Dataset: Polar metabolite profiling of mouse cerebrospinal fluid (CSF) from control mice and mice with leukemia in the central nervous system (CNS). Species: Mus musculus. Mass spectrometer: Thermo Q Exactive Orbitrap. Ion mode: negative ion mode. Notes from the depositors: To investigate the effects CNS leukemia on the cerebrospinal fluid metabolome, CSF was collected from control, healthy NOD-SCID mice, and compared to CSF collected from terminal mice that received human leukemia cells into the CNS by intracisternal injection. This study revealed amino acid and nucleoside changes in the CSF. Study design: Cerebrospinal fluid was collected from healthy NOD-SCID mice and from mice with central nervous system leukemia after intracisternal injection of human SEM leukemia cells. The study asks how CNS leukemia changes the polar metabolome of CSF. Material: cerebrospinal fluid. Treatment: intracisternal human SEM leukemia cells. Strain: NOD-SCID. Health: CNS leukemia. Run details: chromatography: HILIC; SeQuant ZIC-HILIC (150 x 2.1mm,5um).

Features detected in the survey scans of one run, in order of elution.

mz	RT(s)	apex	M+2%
187.025	648	1.7e6	-
78.959	648	1.6e6	-
362.978	648	1.3e6	-
363.021	648	1.3e6	-
356.020	648	1.0e6	-
176.936	648	6.6e5	-
131.035	648	6.3e5	-
153.020	648	5.7e5	-
248.050	648	4.4e5	-
378.962	649	5.9e5	-
291.017	649	4.2e6	-
318.016	649	2.0e6	-
476.939	649	1.0e6	-
273.073	649	8.9e5	-
333.060	649	8.1e5	-
218.035	649	7.4e5	-
104.992	649	5.8e5	-
305.033	649	5.3e5	-
363.186	649	4.7e5	-
491.048	649	4.1e5	-
290.020	650	9.6e5	-
348.027	651	2.8e6	-
255.015	651	9.8e5	-
194.947	651	9.6e5	-
197.977	651	9.1e5	-
363.033	651	6.7e5	-
169.014	651	5.9e5	-
437.038	651	5.8e5	-
139.051	651	5.1e5	-
506.949	651	5.0e5	-
156.030	651	4.8e5	-
454.066	651	4.4e5	-
482.060	651	4.0e5	-
236.041	652	4.9e6	-
193.036	652	4.3e6	-
237.025	652	3.5e6	-
421.043	652	3.2e6	-
105.023	652	2.7e6	-
105.023	652	2.5e6	-
321.028	652	2.3e6	-
414.053	652	1.3e6	-
345.058	652	1.1e6	-
199.991	652	1.1e6	-
334.019	652	9.0e5	-
104.990	652	8.7e5	-
233.031	652	7.2e5	-
154.051	652	5.8e5	-
188.057	652	5.8e5	-
215.033	652	5.7e5	-
105.027	652	5.4e5	-
453.089	652	5.4e5	-
292.020	652	5.2e5	-
378.049	652	5.1e5	-
316.938	652	4.4e5	-
230.067	652	4.0e5	-
479.049	652	4.0e5	-
522.976	653	6.7e5	-
444.063	653	5.2e5	-
572.978	653	4.0e5	-
134.046	654	3.2e6	-
393.068	654	1.4e6	-
161.046	654	1.3e6	-
365.017	654	1.1e6	-
125.002	654	7.1e5	-
231.015	654	6.3e5	-
319.031	654	6.0e5	-
507.044	654	5.8e5	-
144.997	654	5.8e5	-
458.903	654	5.4e5	-
408.060	654	5.3e5	-
257.982	654	5.1e5	-
243.062	654	4.9e5	-
174.947	654	4.6e5	-
122.991	654	4.6e5	-
96.977	654	4.3e5	-
235.046	654	3.9e5	-
392.028	655	2.6e6	-
391.033	655	7.3e5	-
104.991	656	6.0e5	-
237.045	656	5.2e5	-
125.995	656	4.5e5	-
243.015	656	4.4e5	-
174.041	656	4.2e5	-
322.078	656	4.2e5	-
453.034	657	1.2e6	-
452.050	657	2.9e6	-
206.031	657	2.1e6	-
146.010	657	1.1e6	-
451.054	657	7.8e5	-
221.031	657	5.3e5	-
497.059	657	4.3e5	-
278.052	657	4.1e5	-
198.004	659	1.3e6	-
277.037	659	1.1e6	-
146.994	659	7.6e5	-
177.031	659	6.8e5	-
407.009	659	6.4e5	-
408.031	659	5.3e5	-
257.982	659	4.2e5	-
249.042	660	9.3e5	-
295.010	660	4.3e5	-
361.090	660	2.4e6	-
426.983	660	1.9e6	-
304.996	660	9.3e5	-
264.073	660	8.9e5	-
149.009	660	8.8e5	-
527.070	660	8.0e5	-
272.041	660	4.5e5	-
306.083	660	4.3e5	-
288.036	660	4.1e5	-
316.079	660	4.0e5	-
385.042	662	1.7e6	-
244.046	662	5.8e5	-
336.077	662	4.6e5	-
280.068	662	4.4e5	-
378.037	663	3.0e6	-
135.012	663	1.2e6	-
135.047	663	1.1e6	-
306.052	663	9.6e5	-
135.018	663	9.5e5	-
437.006	663	8.5e5	-
394.044	663	4.9e5	-
438.983	665	4.2e6	-
536.959	665	6.6e5	-
423.070	665	6.0e5	-
307.048	665	3.5e6	-
534.970	665	1.9e6	-
459.000	665	9.9e5	-
118.999	665	8.0e5	-
362.084	665	6.9e5	-
616.996	665	6.9e5	-
417.068	665	6.1e5	-
200.986	665	5.6e5	-
422.787	665	5.4e5	-
649.009	665	5.1e5	-
362.074	665	4.4e5	-
426.937	665	4.0e5	-
134.987	667	3.0e6	-
261.025	667	2.7e6	-
228.997	667	2.5e6	-
157.012	667	1.5e6	-
135.039	667	1.3e6	-
406.032	667	1.2e6	-
89.006	667	1.1e6	-
125.002	667	7.4e5	-
197.997	667	7.0e5	-
357.047	667	6.0e5	-
206.935	667	5.3e5	-
125.036	667	4.8e5	-
248.041	667	4.3e5	-
228.984	668	4.1e5	-
647.007	668	3.4e6	-
423.047	668	3.3e6	-
135.002	668	7.0e5	-
312.094	668	5.3e5	-
279.036	669	1.4e6	-
135.021	670	2.4e6	-
281.052	670	1.8e6	-
229.035	670	1.5e6	-
350.042	670	1.4e6	-
295.067	670	9.7e5	-
215.020	670	6.5e5	-
278.057	670	6.4e5	-
417.042	670	6.4e5	-
156.030	670	6.1e5	-
713.505	670	5.7e5	-
271.046	670	5.5e5	-
104.035	671	3.1e6	-
164.057	671	2.3e6	-
105.758	671	7.7e5	-
153.019	671	6.5e5	-
142.015	671	5.7e5	-
266.052	671	5.1e5	-
253.035	671	4.9e5	-
423.262	671	4.8e5	-
164.035	671	4.0e5	-
335.027	671	4.0e5	-
255.015	673	1.2e6	-
176.020	673	3.1e6	-
279.053	673	2.7e6	-
197.009	673	2.5e6	-
171.030	673	2.0e6	-
457.996	673	9.6e5	-
138.038	673	8.0e5	-
208.046	673	7.6e5	-
392.028	673	6.8e5	-
185.004	673	6.5e5	-
437.095	673	6.1e5	-
333.019	673	4.9e5	-
350.073	673	4.2e5	-
351.038	675	4.9e6	-
135.072	675	2.2e6	-
315.036	675	1.0e6	-
310.989	675	6.5e5	-
325.021	675	6.3e5	-
423.254	675	6.1e5	-
179.046	675	5.1e5	-
228.051	675	4.2e5	-
423.053	676	3.5e6	-
363.069	676	1.6e6	-
